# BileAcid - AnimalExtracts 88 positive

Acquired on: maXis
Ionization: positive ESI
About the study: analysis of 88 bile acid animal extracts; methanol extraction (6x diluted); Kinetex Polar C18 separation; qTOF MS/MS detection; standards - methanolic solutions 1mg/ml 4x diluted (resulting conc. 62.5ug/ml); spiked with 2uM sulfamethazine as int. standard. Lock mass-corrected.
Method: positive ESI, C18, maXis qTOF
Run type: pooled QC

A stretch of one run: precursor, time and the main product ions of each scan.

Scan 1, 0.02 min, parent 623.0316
Major (over 25%) at m/z 477.9888 540.0059 558.0167 623.0319.
Minor (up to 25%) at m/z 269.9376 289.9423 329.9564 331.9530 351.9603 353.9543 393.9695 395.9643 413.9773 415.9724 455.9856 457.9842 475.9937 478.9879 541.0088 559.0173.

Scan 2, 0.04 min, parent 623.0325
Major (over 25%) at m/z 477.9894 540.0059 558.0165 623.0323.
Minor (up to 25%) at m/z 289.9428 329.9597 331.9531 351.9601 373.9622 393.9702 413.9765 415.9715 455.9874 457.9835 475.9935 478.9878 541.0089.

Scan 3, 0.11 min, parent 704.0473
Major (over 25%) at m/z 644.0097.
Minor (up to 25%) at m/z 602.0157 645.0037 646.0269 685.9758.

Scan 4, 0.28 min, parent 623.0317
Major (over 25%) at m/z 477.9890 540.0060 558.0168 623.0316.
Minor (up to 25%) at m/z 289.9420 331.9524 351.9586 353.9546 393.9700 413.9762 415.9733 455.9876 457.9826 475.9927 478.9878 541.0073.

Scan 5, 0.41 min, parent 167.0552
Major (over 25%) at m/z 96.0807 97.9906 120.0824 120.9809 133.0126 151.0263 152.0279 159.9307 167.0562.

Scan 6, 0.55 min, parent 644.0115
Major (over 25%) at m/z 602.0222 644.0112.
Minor (up to 25%) at m/z 311.0016 572.3265 582.0170 603.0158 604.0182 637.9658.

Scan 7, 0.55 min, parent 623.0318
Major (over 25%) at m/z 477.9906 540.0063 558.0168 623.0330.
Minor (up to 25%) at m/z 289.9430 331.9540 351.9605 393.9709 413.9774 415.9734 455.9886 457.9833 475.9931 478.9881 541.0083.

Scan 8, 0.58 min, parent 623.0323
Major (over 25%) at m/z 477.9888 540.0058 558.0159 623.0316.
Minor (up to 25%) at m/z 289.9423 290.9294 331.9534 351.9592 353.9562 393.9711 413.9758 415.9737 455.9862 457.9832 475.9938 478.9893 541.0099.

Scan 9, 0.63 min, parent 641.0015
Major (over 25%) at m/z 602.0199.
Minor (up to 25%) at m/z 227.9956 540.0070 603.0273 641.0002.

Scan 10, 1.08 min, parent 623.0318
Major (over 25%) at m/z 477.9893 540.0057 558.0156 623.0319.
Minor (up to 25%) at m/z 289.9438 290.9281 331.9539 351.9606 353.9528 373.9626 393.9703 413.9768 415.9704 455.9877 457.9829 475.9926 541.0085.

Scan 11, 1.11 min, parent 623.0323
Major (over 25%) at m/z 477.9892 540.0068 558.0161 623.0322.
Minor (up to 25%) at m/z 287.9484 289.9421 331.9534 351.9580 353.9536 393.9717 413.9773 415.9738 455.9865 457.9840 475.9940 541.0096 559.0204.

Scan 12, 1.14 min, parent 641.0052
Major (over 25%) at m/z 602.0301.
Minor (up to 25%) at m/z 471.9410 582.0292 603.0278.

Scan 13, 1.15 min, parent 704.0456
Major (over 25%) at m/z 644.0126.
Minor (up to 25%) at m/z 150.0790 270.9692 485.2180 579.9896 602.0289 645.0071 646.0089 685.9742.

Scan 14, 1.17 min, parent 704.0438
Major (over 25%) at m/z 644.0104.
Minor (up to 25%) at m/z 130.0877 456.0090 602.0204 645.0181 685.9581.

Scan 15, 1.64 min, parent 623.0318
Major (over 25%) at m/z 477.9893 540.0058 558.0166 623.0323.
Minor (up to 25%) at m/z 289.9445 331.9545 351.9603 353.9570 393.9705 413.9781 415.9729 455.9870 457.9812 475.9936 478.9903 541.0065.

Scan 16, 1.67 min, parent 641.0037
Major (over 25%) at m/z 602.0225.
Minor (up to 25%) at m/z 540.0064 603.0417 617.9608.

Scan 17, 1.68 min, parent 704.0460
Major (over 25%) at m/z 644.0129.
Minor (up to 25%) at m/z 310.9931 582.0090 602.0250 603.0288 637.9730 643.8152 645.0156.

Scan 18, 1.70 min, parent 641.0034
Major (over 25%) at m/z 602.0291 603.0409.
Minor (up to 25%) at m/z 280.9800 306.8947 494.3065 603.0049 637.9623 641.0052.

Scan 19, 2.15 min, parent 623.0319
Major (over 25%) at m/z 477.9886 540.0057 558.0163 623.0324.
Minor (up to 25%) at m/z 287.9469 289.9435 331.9551 351.9598 353.9569 373.9648 393.9706 413.9767 415.9710 455.9885 457.9819 475.9933 478.9905 541.0079 559.0215.

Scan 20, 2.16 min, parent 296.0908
Major (over 25%) at m/z 296.0926.
Minor (up to 25%) at m/z 95.0765 112.0515 121.1038 140.9961 142.9733 157.0715 205.0640 236.0712 237.0758 268.0584 268.1074.

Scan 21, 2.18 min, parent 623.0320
Major (over 25%) at m/z 477.9890 540.0068 558.0162 623.0331.
Minor (up to 25%) at m/z 289.9420 290.9279 291.9399 329.9579 331.9536 351.9608 393.9711 395.9704 413.9773 415.9709 455.9878 457.9833 475.9926 541.0078.

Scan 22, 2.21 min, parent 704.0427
Major (over 25%) at m/z 644.0134.
Minor (up to 25%) at m/z 582.0151 602.0208 645.0164 685.9898.

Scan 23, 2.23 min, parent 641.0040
Major (over 25%) at m/z 602.0299 603.0186 640.9997.
Minor (up to 25%) at m/z 517.9952 519.9943 604.0261 623.0220.

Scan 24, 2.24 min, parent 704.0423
Major (over 25%) at m/z 644.0126.
Minor (up to 25%) at m/z 555.9605 602.0273 645.0117 665.9968.

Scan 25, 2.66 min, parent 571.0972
Major (over 25%) at m/z 301.0722.
Minor (up to 25%) at m/z 226.0257 293.0136 302.0748.

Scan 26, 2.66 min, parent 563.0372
Major (over 25%) at m/z 293.0140.
Minor (up to 25%) at m/z 156.0105 271.0296 294.0172 295.0102 311.0264 345.0014 363.0108.

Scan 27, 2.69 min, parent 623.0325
Major (over 25%) at m/z 477.9897 540.0062 558.0167 623.0316.
Minor (up to 25%) at m/z 287.9473 289.9433 329.9590 331.9536 333.9508 351.9579 393.9713 413.9762 415.9723 455.9883 457.9829 475.9933 478.9904 541.0089.

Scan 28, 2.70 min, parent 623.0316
Major (over 25%) at m/z 477.9886 540.0065 558.0175 623.0325.
Minor (up to 25%) at m/z 269.9368 289.9438 331.9526 333.9485 351.9586 353.9544 373.9652 393.9713 395.9683 413.9767 415.9726 455.9865 457.9817 475.9935 478.9898 541.0096.

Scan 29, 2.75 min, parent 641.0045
Major (over 25%) at m/z 602.0237 641.0122.
Minor (up to 25%) at m/z 125.9936 402.2346 438.9735 456.0026 518.0007 603.0184 637.9558.

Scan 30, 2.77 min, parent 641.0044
Major (over 25%) at m/z 602.0199.
Minor (up to 25%) at m/z 344.9656 562.0245 582.0377 641.0127.

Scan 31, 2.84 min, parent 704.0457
Major (over 25%) at m/z 644.0126 645.0133.
Minor (up to 25%) at m/z 116.9595 309.8676 427.7547 455.9997 521.0178 582.0176 602.0137 622.0303 646.0112.

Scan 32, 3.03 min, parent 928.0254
Major (over 25%) at m/z 307.0040 308.9976.
Minor (up to 25%) at m/z 308.0065 310.0010 624.9923 644.0107 645.0242 924.0209.

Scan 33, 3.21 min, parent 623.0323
Major (over 25%) at m/z 477.9893 540.0065 558.0170 623.0315.
Minor (up to 25%) at m/z 269.9375 289.9428 331.9529 351.9595 353.9538 393.9711 413.9763 415.9723 455.9875 457.9824 475.9927 478.9926 541.0084 559.0209.

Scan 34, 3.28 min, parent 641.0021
Major (over 25%) at m/z 602.0235.
Minor (up to 25%) at m/z 202.0155 518.0003 582.0132 603.0261 604.0435.

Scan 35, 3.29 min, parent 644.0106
Major (over 25%) at m/z 602.0259 644.0115.
Minor (up to 25%) at m/z 247.1273 266.9404 290.9995 458.8755 498.0142 518.0099 521.9940 553.9545 582.0049 603.0376 639.9311.

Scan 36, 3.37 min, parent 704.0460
Major (over 25%) at m/z 644.0149.
Minor (up to 25%) at m/z 140.0032 175.0338 213.0713 273.9756 645.0087 701.3882.

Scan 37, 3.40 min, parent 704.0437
Major (over 25%) at m/z 644.0150.
Minor (up to 25%) at m/z 344.1609 602.0128 615.3127 644.9977 646.0209 685.9811.

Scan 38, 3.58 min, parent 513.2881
Major (over 25%) at m/z 171.1483 245.1147 342.1849 455.2646.
Minor (up to 25%) at m/z 98.0585 120.0801 130.0479 131.0580 193.9415 195.1109 199.1115 199.1546 208.1066 209.0919 210.0887 217.1361 227.1035 234.1729 243.1047 245.1568 246.1176 304.8458 306.1480 314.1884 343.1804 356.1449 358.2151 427.2668 453.2166 456.2724 472.2955 473.2922 486.2693.

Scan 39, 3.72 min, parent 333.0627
Major (over 25%) at m/z 333.0622.
Minor (up to 25%) at m/z 146.0917 156.0107 156.0846 214.0790 240.0022 331.2145.

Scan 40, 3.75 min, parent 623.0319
Major (over 25%) at m/z 477.9895 540.0062 558.0172 623.0320.
Minor (up to 25%) at m/z 289.9436 311.0814 331.9536 351.9591 393.9710 413.9762 415.9724 455.9870 457.9843 475.9927 478.9869 541.0086.
